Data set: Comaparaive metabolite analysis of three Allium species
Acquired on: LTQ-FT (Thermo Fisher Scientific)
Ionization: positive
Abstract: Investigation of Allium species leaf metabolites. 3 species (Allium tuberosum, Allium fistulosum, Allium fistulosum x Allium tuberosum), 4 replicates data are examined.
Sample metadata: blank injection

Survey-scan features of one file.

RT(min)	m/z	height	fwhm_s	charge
46.98	1102.668	1.8e4	102	-
47.01	810.881	3.5e4	50	-
47.01	359.746	2.3e4	82	-
47.01	359.751	2.0e4	13	-
47.01	553.263	1.9e4	50	-
47.01	891.233	1.8e4	11	-
47.01	776.204	1.5e4	35	-
47.01	811.385	1.5e4	76	-
47.01	777.254	1.2e4	19	-
47.01	1123.753	1.2e4	22	1
47.08	540.939	2.1e4	23	-
47.08	810.340	2.0e4	28	-
47.08	743.172	1.1e4	15	-
47.08	627.379	8.6e3	15	-
47.11	777.202	1.0e4	36	-
47.11	1102.742	7.9e3	19	-
47.11	818.258	6.3e3	17	-
47.14	641.573	1.6e4	38	-
47.14	520.145	1.3e4	19	-
47.14	463.107	7.5e3	15	-
47.17	309.998	4.1e4	172	-
47.17	555.167	1.7e4	112	-
47.17	790.233	1.5e4	13	-
47.17	940.288	1.4e4	23	-
47.17	776.267	1.1e4	19	-
47.17	376.051	8.7e3	19	-
47.20	381.036	4.7e4	19	-
47.20	371.102	3.6e4	82	-
47.20	280.249	2.4e4	19	-
47.20	811.904	1.6e4	21	-
47.20	539.135	1.5e4	21	-
47.23	469.361	9.2e3	15	-
47.27	611.159	2.4e4	21	-
47.27	215.849	1.6e4	38	-
47.27	644.208	1.6e4	23	-
47.27	469.346	1.0e4	15	-
47.27	704.196	9.0e3	23	-
47.30	309.998	4.5e4	44	-
47.30	811.405	4.1e4	23	-
47.30	612.291	1.8e4	13	-
47.30	269.809	1.6e4	15	-
47.33	810.380	3.8e4	59	-
47.33	609.313	2.2e4	30	-
47.33	1255.539	1.3e4	9	-
47.33	741.230	1.0e4	21	-
47.39	628.185	2.8e4	40	-
47.39	359.742	1.6e4	25	-
47.39	810.360	1.4e4	17	-
47.39	378.024	1.4e4	34	-
47.39	1123.753	1.4e4	21	-
47.39	642.198	1.1e4	25	-
47.42	466.128	3.3e4	167	-
47.42	465.135	2.3e4	86	-
47.42	557.173	1.9e4	104	-
47.42	269.812	1.8e4	21	-
47.42	850.275	1.4e4	21	-
47.42	1139.619	1.2e4	25	-
47.42	198.186	1.1e4	15	-
47.42	463.150	7.8e3	15	-
47.46	519.132	2.1e4	105	-
47.46	463.114	1.7e4	6	-
47.46	940.288	1.5e4	28	-
47.46	742.181	1.4e4	25	1
47.46	612.158	1.2e4	36	-
47.49	481.158	2.3e4	80	-
47.49	390.112	1.7e4	15	-
47.52	378.029	4.5e4	57	-
47.52	611.157	1.9e4	19	-
47.52	855.210	1.4e4	28	-
47.52	377.047	1.2e4	42	-
47.52	701.399	1.2e4	17	-
47.52	609.209	7.7e3	13	-
47.55	554.185	2.1e4	15	-
47.55	345.282	1.7e4	49	-
47.55	811.441	1.6e4	47	-
47.55	810.281	1.1e4	15	-
47.55	778.215	9.8e3	26	-
47.58	378.022	1.9e4	27	-
47.58	1255.538	1.5e4	44	-
47.58	464.142	1.3e4	64	-
47.61	308.001	4.7e4	59	-
47.61	540.940	2.2e4	17	-
47.61	819.211	1.1e4	19	-
47.61	703.196	1.1e4	9	-
47.61	378.018	8.0e3	11	-
47.64	539.623	1.9e4	19	-
47.64	776.268	1.4e4	13	-
47.64	373.099	8.8e3	13	-
47.68	371.102	3.9e4	84	-
47.68	461.331	3.1e4	127	-
47.68	467.125	1.5e4	17	-
47.68	1140.624	1.0e4	27	-
47.71	554.169	4.6e4	49	-
47.71	280.249	2.2e4	17	-
47.71	818.416	1.9e4	25	-
47.71	519.148	1.4e4	21	-
47.71	629.184	1.4e4	21	-
47.71	777.254	1.2e4	34	-
47.74	520.139	4.0e4	82	-
47.74	684.259	1.5e4	9	-
47.77	642.200	1.5e4	40	-
47.80	569.192	1.9e4	93	-
47.80	864.250	1.6e4	142	-
47.80	482.155	1.6e4	21	-
47.80	521.119	1.5e4	30	-
47.80	778.215	1.0e4	19	-
47.83	540.940	2.2e4	19	-
47.83	376.028	1.9e4	42	-
47.83	280.249	1.8e4	21	-
47.83	742.216	9.9e3	21	-
47.87	538.157	3.0e4	163	-
47.87	741.182	2.5e4	148	-
47.87	776.206	2.2e4	27	1
47.90	1123.719	2.9e4	25	-
47.90	480.151	1.5e4	34	-
47.93	465.121	1.6e4	8	-
47.93	998.293	1.1e4	34	-
47.93	701.400	1.1e4	15	-
47.93	642.224	1.1e4	15	-
47.93	556.158	8.2e3	19	-
47.96	568.183	2.0e4	28	-
47.96	372.101	1.1e4	21	-
47.96	864.232	8.0e3	13	-
47.99	867.267	2.0e4	80	-
47.99	851.235	2.0e4	49	-
47.99	609.313	1.7e4	15	-
47.99	864.293	1.0e4	25	-
47.99	198.185	6.9e3	10	-
48.02	818.918	2.0e4	87	-
48.02	1124.725	1.9e4	23	-
48.02	872.185	1.8e4	23	1
48.02	891.235	1.7e4	66	-
48.02	629.205	1.5e4	15	-
48.02	610.244	1.4e4	55	-
48.02	850.275	1.2e4	19	-
48.02	799.162	1.2e4	17	-
48.02	613.157	9.3e3	11	-
48.09	628.208	2.0e4	80	-
48.09	613.176	1.6e4	17	-
48.09	554.195	1.3e4	74	-
48.15	812.423	2.5e4	30	-
48.15	266.233	1.9e4	32	-
48.15	470.358	1.8e4	74	-
48.15	612.157	1.2e4	23	-
48.18	378.024	1.5e4	51	-
48.18	1124.761	1.3e4	48	-
48.21	382.030	3.4e4	42	-
48.21	480.152	1.5e4	15	-
48.21	743.178	1.4e4	25	-
48.21	554.145	6.8e3	11	-
48.25	892.284	2.0e4	157	-
48.25	311.995	1.9e4	29	-
48.25	893.279	1.8e4	25	-
48.25	815.199	1.7e4	21	-
48.25	628.219	1.5e4	13	-
48.25	667.165	1.5e4	19	-
48.25	743.209	1.5e4	59	-
48.25	1139.725	8.5e3	21	-
48.28	539.139	1.6e4	70	-
48.28	465.135	1.6e4	28	-
48.28	593.148	1.4e4	55	-
48.31	610.296	4.6e4	159	-
48.34	612.291	1.6e4	40	-
48.34	742.181	1.5e4	46	-
48.37	614.166	1.9e4	57	-
48.37	716.217	1.0e4	21	-
48.40	249.206	2.7e4	72	-
48.40	280.249	1.7e4	11	-
48.40	541.275	1.1e4	34	-
48.40	1101.740	6.4e3	25	-
48.44	811.406	3.6e4	76	-
48.44	461.331	3.4e4	27	-
48.44	702.230	1.6e4	118	1
48.47	378.029	4.5e4	38	-
48.47	593.149	1.3e4	47	-
48.47	629.183	1.2e4	32	-
48.50	519.195	9.4e3	19	-
48.53	810.938	3.3e4	38	-
48.53	939.290	2.4e4	25	-
48.53	463.113	1.8e4	13	-
48.53	778.213	1.6e4	8	-
48.53	741.228	1.1e4	13	-
48.53	778.197	8.4e3	23	-
48.56	1139.619	1.8e4	25	-
48.56	811.906	1.8e4	13	-
48.56	345.283	1.6e4	17	-
48.56	817.263	1.5e4	38	-
48.56	642.223	1.3e4	17	-
48.59	389.112	3.2e4	25	-
48.63	521.137	4.0e4	98	-
48.63	810.381	3.0e4	28	1
48.66	611.159	3.1e4	87	-
48.66	810.341	1.7e4	87	-
48.66	266.233	1.7e4	23	-
48.66	464.142	1.7e4	34	-
48.69	628.185	3.1e4	66	-
48.69	519.133	2.8e4	62	-
48.69	667.192	1.5e4	34	-
48.72	607.267	2.5e4	123	-
48.72	464.120	1.9e4	15	-
